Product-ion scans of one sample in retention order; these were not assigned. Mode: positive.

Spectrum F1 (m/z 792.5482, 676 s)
strong (>30%): 184.0692 605.5358 606.5391
medium (5-30%): 265.2477 267.2624 341.2969 352.2782 607.5428
weak (<5%): 95.0843 97.1005 109.0989 111.1161 121.1000 124.9962 135.1143 149.1288 185.0721 266.2492 268.2657 339.2829 342.2997 353.2785

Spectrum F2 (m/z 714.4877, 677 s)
strong (>30%): 184.0687 573.4718
medium (5-30%): 237.2143 263.2285 337.2664 574.4747
weak (<5%): 95.0826 107.0846 108.0892 109.0985 121.0985 123.1152 135.1160 137.1272 219.2028 220.2083 264.2622 306.2729 311.2468 339.2829 392.2227 575.4796

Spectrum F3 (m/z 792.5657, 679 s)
strong (>30%): 184.0738 605.5504 606.5537
medium (5-30%): 135.1168 265.2522 267.2692 339.2872 341.3063 352.2854 607.5584
weak (<5%): 109.1023 111.1164 121.1036 185.0773 186.0790 247.2416 340.2919 353.2881 354.2987 421.2680 608.5601 648.5104

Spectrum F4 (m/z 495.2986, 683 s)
strong (>30%): 495.2989
medium (5-30%): 104.1117 153.0185 157.0179 177.1581 184.0853 186.0182 206.0071 213.9359 235.8974 254.9389 259.2127 283.1281 287.9659 325.0019 335.0258 341.7758 375.8842 451.3835 457.9844 477.2517 493.3773

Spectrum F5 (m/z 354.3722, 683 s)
strong (>30%): 284.2958 354.3735
medium (5-30%): 125.0000 126.0078 142.9996 148.0870 158.1510 164.9976 184.0725 186.1846 205.0980 214.2224 231.1416 264.2667 285.2927 315.1902
weak (<5%): 109.1048 147.0440 159.1572 215.1096 239.1784 258.9600

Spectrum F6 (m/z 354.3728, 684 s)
strong (>30%): 284.2939 354.3736
medium (5-30%): 108.0610 124.9961 130.1220 134.0903 159.0119 168.1764 183.1395 184.0745 186.1945 197.0820 206.0757 213.1173 214.2284 230.1380 261.0980 264.2673 280.0728 285.2978 302.8008 310.1221

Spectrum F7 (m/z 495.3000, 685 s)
strong (>30%): 495.2998
medium (5-30%): 98.9804 101.0617 156.1076 184.9543 186.9493 197.0820 197.9228 200.9404 216.0086 234.9398 261.9467 262.9127 270.0219 271.8475 280.9983 287.9659 358.1939 375.2872 399.0451 413.2779 479.2559

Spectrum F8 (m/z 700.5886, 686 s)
strong (>30%): 184.0784 264.2748
medium (5-30%): 252.2753 265.2784 282.2857 283.2878 502.5096 520.5208 521.5216 682.5741
weak (<5%): 95.0890 185.0789 247.2458 253.2762 256.2675 266.2803 313.2823 339.2997 490.5098 503.5128 504.5261 683.5786

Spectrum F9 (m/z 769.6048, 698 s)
strong (>30%): 184.0772
medium (5-30%): 146.9855 185.0822 385.2828 563.5529 709.5301 710.5294 769.6063
weak (<5%): 111.1181 121.1101 125.0055 163.1503 337.2859 339.2978 340.2964 388.2764 467.3766 564.5541 625.5237 627.5510 631.5747 711.5444

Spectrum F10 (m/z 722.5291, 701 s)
strong (>30%): 184.0778 359.2666
medium (5-30%): 109.1040 131.0903 133.1060 185.0802 266.2883 279.2748 360.2693 361.2817 364.2697 581.5046
weak (<5%): 95.0882 96.0930 125.0042 129.0547 143.0864 159.1191 169.1122 183.1169 186.0816 201.1702

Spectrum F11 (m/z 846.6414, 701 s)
strong (>30%): 184.0782 661.6288 662.6326
medium (5-30%): 98.9859 123.1195 151.1510 155.0154 247.2504 265.2608 297.9617 323.3418 339.2932 340.2992 352.2916 353.3040 497.1863 524.3132 605.5597 659.6134 660.6105 663.6308 844.6207

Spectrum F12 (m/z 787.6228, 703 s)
strong (>30%): 184.0781
medium (5-30%): 185.0814 603.5471 605.5642 606.5672
weak (<5%): 186.0825 265.2592 339.2964 341.3116 604.5519 784.6003 787.6218

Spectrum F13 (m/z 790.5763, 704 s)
strong (>30%): 184.0782 605.5635 606.5675
medium (5-30%): 185.0809 265.2589 267.2750 339.2972 341.3122 352.2924 603.5485 604.5530 607.4918 607.5675
weak (<5%): 109.1044 121.1034 123.1204 146.9869 266.2614 340.2995 342.3168 354.3077 731.4808

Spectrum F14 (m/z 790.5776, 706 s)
strong (>30%): 184.0781 605.5642 606.5684
medium (5-30%): 135.1194 146.9853 185.0815 265.2582 339.2974 341.3130 352.2946 603.5489 607.5696
weak (<5%): 95.0878 109.1049 111.1197 266.2631 267.2737 342.3161 354.3055 607.4794 608.4844 731.4758

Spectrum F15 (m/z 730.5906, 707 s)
strong (>30%): 184.0777 339.2964
medium (5-30%): 146.9858 185.0806 307.3075 340.3008 392.3008 546.4732 587.5167 588.5174 669.4590
weak (<5%): 186.0796 265.2591 294.3217 337.2838 466.3368 523.4798 524.4908 544.5157 545.4711 589.5631 728.5369

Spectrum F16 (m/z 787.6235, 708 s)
strong (>30%): 184.0779
medium (5-30%): 185.0802 603.5466 605.5625 606.5660
weak (<5%): 164.0141 186.0817 339.2974 341.3125 604.5515 645.4979 646.5096

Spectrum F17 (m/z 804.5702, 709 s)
strong (>30%): 184.0782
medium (5-30%): 146.9855 185.0815 621.5001 745.4958 804.5684
weak (<5%): 125.0024 599.5244 622.5018 623.5140 746.5010

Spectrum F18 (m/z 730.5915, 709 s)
strong (>30%): 184.0782
medium (5-30%): 146.9855 185.0826 339.2975 340.3040
weak (<5%): 95.0896 109.1053 110.1105 125.0020 307.3073 337.2817 392.3015 523.4858 545.4666 587.5156 669.4575 670.4641 728.5331

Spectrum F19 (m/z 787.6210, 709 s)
strong (>30%): 184.0782
medium (5-30%): 185.0815 603.5481 605.5651 606.5711
weak (<5%): 125.0038 164.0116 186.0823 265.2593 267.2768 339.2980 341.3156 604.5489 645.5036

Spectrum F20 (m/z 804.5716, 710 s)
strong (>30%): 184.0786
medium (5-30%): 146.9865 185.0823 621.4986 622.5066 745.4958 804.5710
weak (<5%): 125.0039 337.2829 599.5137 600.5210 746.4990

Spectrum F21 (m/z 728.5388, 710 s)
strong (>30%): 184.0782 339.2986
medium (5-30%): 146.9857 307.3036 340.3008 392.3027 523.4849 545.4668 589.5662 669.4579 728.5367
weak (<5%): 121.1030 125.0046 135.1210 149.1359 185.0810 265.2591 294.3244 309.3093 337.2831 546.4753 587.5175

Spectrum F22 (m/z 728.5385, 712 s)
strong (>30%): 184.0779 339.2982
medium (5-30%): 146.9862 307.3109 337.2816 340.3012 392.3013 545.4662 669.4658 728.5361
weak (<5%): 125.0036 135.1211 185.0782 265.2590 294.3206 466.3321 523.4824 546.4692 587.5194 589.5661 670.4644

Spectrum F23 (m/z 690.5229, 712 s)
strong (>30%): 549.4996 550.5020
medium (5-30%): 109.1044 123.1245 137.1421 149.1350 155.0154 158.9704 163.1504 175.1519 184.0777 219.2156 237.2229 239.2436 240.2396 419.3183 432.6846 481.4234 549.3474 549.5684 551.5107 687.5769

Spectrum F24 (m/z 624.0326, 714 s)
strong (>30%): 622.0281
medium (5-30%): 393.9676 540.0046 558.0153
weak (<5%): 269.9354 331.9522 413.9752 415.9719 455.9857 475.9915 477.9876 541.0062 624.0306

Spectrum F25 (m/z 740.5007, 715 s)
strong (>30%): 184.0685 313.2644 599.4854 600.4890
medium (5-30%): 105.0663 133.0988 203.1729 204.1774 239.2302 282.2691 314.2687 330.2697 601.4899
weak (<5%): 109.0989 119.0813 121.0979 131.0810 137.1289 171.1136 201.1557 361.2646 367.2751

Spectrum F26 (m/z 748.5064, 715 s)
strong (>30%): 184.0683
medium (5-30%): 185.0715 359.2471 360.2496
weak (<5%): 121.0994 131.0821 145.0965 186.0706 201.1589 361.2621 390.2636 605.5312 606.5334 607.4892 609.5012 746.5811

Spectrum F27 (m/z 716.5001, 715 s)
strong (>30%): 184.0680 575.4847 576.4896
medium (5-30%): 95.0827 109.0982 151.1453 239.2286 245.2168 263.2292 337.2632 577.4929
weak (<5%): 97.0966 121.0960 123.1139 184.1090 265.2407 282.2694 307.2711 313.2666 575.5630 577.5499 578.4980

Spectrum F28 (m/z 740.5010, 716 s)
strong (>30%): 313.2645 599.4858 600.4890
medium (5-30%): 119.0831 133.0987 184.0681 203.1735 239.2302 314.2676 330.2690 601.4915
weak (<5%): 95.0833 105.0671 109.0986 117.0673 131.0824 147.1138 171.1099 269.2182 282.2723 361.2643 367.2736

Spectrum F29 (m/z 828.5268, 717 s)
strong (>30%): 146.9776 184.0677 645.4652 646.4668 769.4553 828.5262
medium (5-30%): 239.2272 623.4852 624.4874 647.4741 770.4590 771.4623
weak (<5%): 105.0665 109.0981 131.0806 145.0979 164.9896 185.0709 500.2903 513.2177 645.5433 689.6206

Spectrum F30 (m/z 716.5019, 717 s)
strong (>30%): 575.4874 576.4881
medium (5-30%): 184.0680 239.2301 263.2289 306.2703 577.4960
weak (<5%): 95.0842 107.0821 109.0992 123.1127 135.1147 137.1265 161.1291 163.1432 175.1421 282.2716 311.2478 313.2637 337.2637 339.2841 578.4932

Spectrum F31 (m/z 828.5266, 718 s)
strong (>30%): 146.9776 184.0678 645.4654 646.4673 769.4540 828.5264
medium (5-30%): 441.2255 513.2215 623.4838 624.4864 647.4756 770.4579 771.4602
weak (<5%): 147.9815 183.1133 419.2426 478.3150 500.2964 648.4672 689.6201 769.5754 772.4694

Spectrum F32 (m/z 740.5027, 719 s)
strong (>30%): 313.2647 599.4862 600.4893
medium (5-30%): 203.1735 239.2303 314.2676 330.2689 601.4912
weak (<5%): 105.0670 109.0982 117.0664 119.0834 131.0820 133.0975 164.0038 184.0682 269.2194 282.2704 331.2734 361.2640 367.2725

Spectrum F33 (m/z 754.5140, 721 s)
strong (>30%): 146.9774 184.0680 571.4534 695.4398 754.5118
medium (5-30%): 239.2287 337.2692 361.2618 439.2065 441.2233 549.4720 550.4751 572.4576 575.4843 696.4460 697.4473
weak (<5%): 307.2883 392.2765 551.4712 573.4666 612.5200 709.4927

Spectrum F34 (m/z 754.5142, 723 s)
strong (>30%): 146.9781 184.0681 571.4526 695.4417 754.5140
medium (5-30%): 121.0977 185.0722 239.2288 361.2611 439.2069 549.4700 550.4739 572.4568 575.4929 696.4470
weak (<5%): 109.0980 124.9958 135.1142 337.2627 551.4832 573.4642 697.4493

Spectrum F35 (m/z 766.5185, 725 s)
strong (>30%): 184.0687 339.2792 625.5013 626.5042
medium (5-30%): 203.1737 265.2439 330.2690 340.2831 627.5082
weak (<5%): 95.0845 107.0832 119.0824 121.0971 123.1130 133.0987 135.1126 147.1131 157.0972 185.0699 269.2178 308.2859 361.2618

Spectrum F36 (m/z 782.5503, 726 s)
strong (>30%): 184.0720 185.0717
medium (5-30%): 124.9968 782.5484
weak (<5%): 186.0723 496.3238

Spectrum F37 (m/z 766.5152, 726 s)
strong (>30%): 339.2788 625.4993 626.5024
medium (5-30%): 184.0679 203.1728 265.2444 330.2686 340.2818 627.5063
weak (<5%): 91.0520 95.0832 105.0672 109.0978 119.0816 121.0981 133.0970 135.1129 149.1283 163.1439 269.2180 361.2605 393.2869

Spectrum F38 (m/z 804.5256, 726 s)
strong (>30%): 146.9777 184.0675 621.4652 622.4681 745.4529 804.5268
medium (5-30%): 313.2631 489.2207 599.4847 600.4859 623.4683 746.4565 747.4577
weak (<5%): 109.0978 124.9958 147.9861 185.0704 203.1742 239.2283 478.3123 601.4916 745.5667

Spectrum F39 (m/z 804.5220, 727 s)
strong (>30%): 146.9769 184.0671 621.4628 622.4648 745.4496 804.5211
medium (5-30%): 313.2607 489.2180 599.4821 600.4826 623.4702 746.4499 747.4526
weak (<5%): 119.0799 124.9963 185.0707 203.1709 441.2233 490.2230 526.3079

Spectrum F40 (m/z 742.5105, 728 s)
strong (>30%): 184.0670 601.4971 602.4991
medium (5-30%): 109.0984 263.2269 265.2424 306.2685 339.2743 599.4825 603.5007
weak (<5%): 95.0839 121.0976 123.1137 133.0947 135.1121 149.1274 308.2819 313.2614 337.2616 340.2777 600.4861 604.5037

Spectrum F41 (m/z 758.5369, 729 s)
strong (>30%): 184.0686 185.0683
medium (5-30%): 124.9946 758.5344
weak (<5%): 186.0688 496.3150

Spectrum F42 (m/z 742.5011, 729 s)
strong (>30%): 601.4888 602.4926
medium (5-30%): 121.0958 184.0646 263.2248 265.2380 306.2642 339.2709 603.4951
weak (<5%): 95.0813 109.0960 111.1120 119.0802 135.1102 137.1243 149.1272 247.2292 308.2801 337.2559 599.4714 604.5019

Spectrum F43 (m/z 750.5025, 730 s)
strong (>30%): 184.0638 385.2530
medium (5-30%): 119.0788 131.0815 133.0899 135.0736 185.0665 266.2677 279.2549 280.2614 291.2245 354.2638 361.2574 364.2417 386.2572 390.2587 606.5121 607.4749 609.4923 610.4980 611.5028 747.5782

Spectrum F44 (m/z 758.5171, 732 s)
strong (>30%): 184.0639 185.0633
medium (5-30%): 124.9912 186.0640 758.5146
weak (<5%): 104.0995 496.3016

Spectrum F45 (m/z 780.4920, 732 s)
strong (>30%): 184.0600
medium (5-30%): 146.9712 575.4583 597.4399 598.4427 721.4232 722.4257 780.4918
weak (<5%): 185.0625 576.4608

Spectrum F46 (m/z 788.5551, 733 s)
strong (>30%): 184.0597
medium (5-30%): 185.0629 478.2914 502.2902 788.5520
weak (<5%): 124.9904 186.0625 479.2938 503.2922 575.4562 605.5037 606.5076

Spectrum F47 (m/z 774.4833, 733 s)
strong (>30%): 184.0590 385.2442
medium (5-30%): 185.0624 386.2480 390.2453
weak (<5%): 95.0765 105.0629 117.0622 131.0771 135.1082 145.0890 146.9720 154.9973 161.1196 292.2760 305.2611 391.2468 597.4359 633.4718 634.4751 635.4896 772.5590

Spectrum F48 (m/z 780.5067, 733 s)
strong (>30%): 146.9742 184.0638
medium (5-30%): 575.4700 576.4719 597.4506 598.4539 721.4367 722.4388 780.5063
weak (<5%): 185.0661 599.4565 723.4437

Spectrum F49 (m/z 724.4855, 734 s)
strong (>30%): 361.2527
medium (5-30%): 119.0803 121.0936 129.0481 133.0951 171.1082 184.0632 203.1684 266.2682 269.2121 279.2504 280.2555 284.2755 362.2556 363.2586 364.2385 365.2413 583.4759
weak (<5%): 95.0808 109.0955 187.1364 330.2595

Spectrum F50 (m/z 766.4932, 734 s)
strong (>30%): 184.0631 625.4816
medium (5-30%): 146.9736 185.0656 186.0676 339.2680 340.2735 341.2837 597.4502 626.4854 721.4324 758.5215
weak (<5%): 95.0793 124.9935 163.9991 203.1713 575.4711 598.4592 623.4662 627.4897 722.4396 759.5258

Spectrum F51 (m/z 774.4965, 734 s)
strong (>30%): 184.0627 385.2510
medium (5-30%): 185.0656 292.2807 305.2646 386.2542 390.2548
weak (<5%): 107.0790 119.0797 121.0946 124.9937 131.0797 133.0942 135.1104 143.0778 146.9741 354.2596 387.2622 391.2559 633.4814 635.5015 772.5828

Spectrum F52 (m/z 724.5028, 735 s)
strong (>30%): 361.2610
medium (5-30%): 119.0816 121.0973 129.0524 133.0974 135.1121 147.1110 171.1111 175.1423 184.0679 203.1725 266.2744 269.2158 279.2585 362.2643 364.2488 365.2520 583.4893
weak (<5%): 97.0618 131.0814 280.2634 287.2260

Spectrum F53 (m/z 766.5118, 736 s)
strong (>30%): 184.0674
medium (5-30%): 146.9773 185.0706 339.2787 341.2923 597.4641 598.4666 625.4962 626.5015 627.5041 721.4507 758.5436
weak (<5%): 124.9968 164.0024 186.0701 342.2924 575.4861 576.4842 722.4566 759.5479 763.5706 764.5051

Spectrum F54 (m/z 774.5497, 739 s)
strong (>30%): 184.0750
medium (5-30%): 125.0010 185.0775 385.2786 386.2833 390.2773 635.5439 772.6294
weak (<5%): 133.1029 143.0861 146.9822 164.0071 293.3078 305.2868 307.2968 337.2760 339.2917 391.2889 575.5123 576.5097 597.4876 633.5221

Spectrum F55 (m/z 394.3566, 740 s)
strong (>30%): 394.3566
medium (5-30%): 134.0999 322.2601
weak (<5%): 106.0700 118.0801 125.1044 129.0593 135.1045 156.9893 171.0852 173.0146 174.9916 241.0787 252.1862 277.1497 282.2289 316.2224 323.1276 323.2708 326.8293 351.8679 389.8091

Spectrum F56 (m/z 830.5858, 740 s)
strong (>30%): 146.9858 184.0775 647.5170 771.5102 830.5846
medium (5-30%): 95.0902 185.0836 265.2642 269.2225 339.2969 489.2450 625.5341 626.5380 648.5203 649.5242 689.6618 747.0459 772.5103 773.5125
weak (<5%): 121.1059 148.9192 203.1826

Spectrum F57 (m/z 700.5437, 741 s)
strong (>30%): 337.2815 338.2848
medium (5-30%): 95.0860 97.0671 121.1074 135.1201 184.0807 266.2930 267.2947 279.2742 280.2870 311.2650 313.2788 337.3349 339.2957 364.2710 365.2645 460.3026 559.5199 560.5237 561.5416 562.5477

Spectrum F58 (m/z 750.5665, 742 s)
strong (>30%): 361.2849 390.2880
medium (5-30%): 95.0897 107.0880 119.0895 129.0595 133.1052 147.1220 175.1547 184.0795 203.1855 269.2341 292.3079 305.2922 362.2885 387.3023 391.2917 609.5401 610.5452 611.5577
weak (<5%): 105.0734 363.2930

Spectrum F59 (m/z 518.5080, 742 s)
strong (>30%): 262.2614
medium (5-30%): 232.1612 250.2606 251.2656 263.2635 264.2766 280.2693 500.4863 515.4005 516.5804
weak (<5%): 107.1137 113.0022 164.9873 177.0444 199.1359 236.2466 240.8209 247.1799 260.7398 265.2755 282.2787 340.2041

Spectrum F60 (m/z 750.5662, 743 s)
strong (>30%): 361.2849
medium (5-30%): 119.0891 121.1047 129.0585 133.1051 147.1217 161.1368 184.0789 203.1850 269.2350 292.3083 305.2921 330.2889 362.2874 363.2885 390.2884 391.2924 609.5422 610.5441
weak (<5%): 135.1215 387.2998 611.5550

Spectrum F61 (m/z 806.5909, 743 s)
strong (>30%): 184.0795
medium (5-30%): 146.9866 185.0817 601.5328 623.5190 624.5207 747.5143 748.5193 806.5897
weak (<5%): 125.0038 602.5396 625.5244 749.5234

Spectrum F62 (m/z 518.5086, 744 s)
strong (>30%): 262.2607
medium (5-30%): 236.2463 250.2603 263.2657 265.2751 280.2726 282.2909
weak (<5%): 95.0910 96.0877 107.0868 124.0644 137.1391 179.0068 191.1115 238.2269 251.2723 257.2844 262.3131 264.2836 281.2794 367.3652 515.5185

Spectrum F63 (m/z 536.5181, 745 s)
strong (>30%): 262.2605
medium (5-30%): 250.2615 263.2643 264.2753 280.2726 281.2721
weak (<5%): 95.0886 109.1037 121.1056 202.9062 215.9707 236.2425 251.2625 252.2763 262.2120 282.2882 518.5114 520.5170

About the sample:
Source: Homo sapiens
Mass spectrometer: maXis
Preparation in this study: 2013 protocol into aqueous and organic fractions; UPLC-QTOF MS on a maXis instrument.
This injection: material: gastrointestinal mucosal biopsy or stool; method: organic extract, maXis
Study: Human dataset
Keywords: Human, Gastrointestinal tract
